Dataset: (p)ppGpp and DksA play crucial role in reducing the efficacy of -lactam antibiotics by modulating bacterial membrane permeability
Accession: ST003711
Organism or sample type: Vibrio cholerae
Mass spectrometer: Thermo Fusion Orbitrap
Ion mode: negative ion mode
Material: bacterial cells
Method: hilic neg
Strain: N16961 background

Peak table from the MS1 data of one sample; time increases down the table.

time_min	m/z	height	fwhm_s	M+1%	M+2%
9.68	588.7512	5.0e3	108	-	-
9.71	115.0763	3.0e4	227	-	-
9.71	334.8958	1.5e4	328	-	-
9.71	330.8148	1.0e4	225	-	-
9.71	127.0763	5.7e3	232	-	-
9.71	124.0515	5.7e3	117	-	-
9.71	224.7904	5.0e3	64	-	-
9.74	325.1845	2.4e4	333	-	-
9.74	346.9283	5.0e3	50	-	-
9.77	134.0471	3.8e4	18	-	-
9.77	135.9208	1.0e4	193	-	-
9.77	344.8487	1.0e4	60	-	-
9.77	129.0192	6.1e3	255	-	-
9.77	404.7471	5.6e3	34	-	-
9.77	460.7971	5.3e3	69	-	-
9.79	165.0192	2.4e4	761	-	-
9.79	622.7492	6.3e3	140	-	-
9.79	123.0562	5.6e3	149	-	-
9.79	392.8546	5.0e3	21	-	-
9.82	89.0242	5.3e4	23	-	-
9.85	400.7578	5.0e3	90	-	-
9.88	130.0508	6.3e3	277	-	-
9.88	272.8381	6.0e3	115	-	-
9.88	384.7839	5.2e3	87	-	-
9.91	234.1582	6.2e3	19	-	-
9.91	232.9791	5.9e3	161	-	-
9.94	133.0141	5.1e4	147	-	-
9.97	135.8947	6.6e3	221	-	-
9.97	482.7610	5.0e3	158	-	-
10.00	264.9136	5.2e3	16	-	-
10.06	134.0471	3.9e4	34	-	-
10.06	161.0454	1.1e4	349	-	-
10.06	490.7740	6.9e3	225	-	-
10.09	114.9801	2.0e4	531	-	-
10.09	392.7970	6.7e3	227	-	-
10.09	502.7243	6.4e3	50	-	-
10.09	135.0310	5.3e3	55	-	-
10.12	326.1879	6.0e3	200	-	-
10.12	191.1077	5.9e3	278	-	-
10.15	129.0556	4.0e4	69	-	-
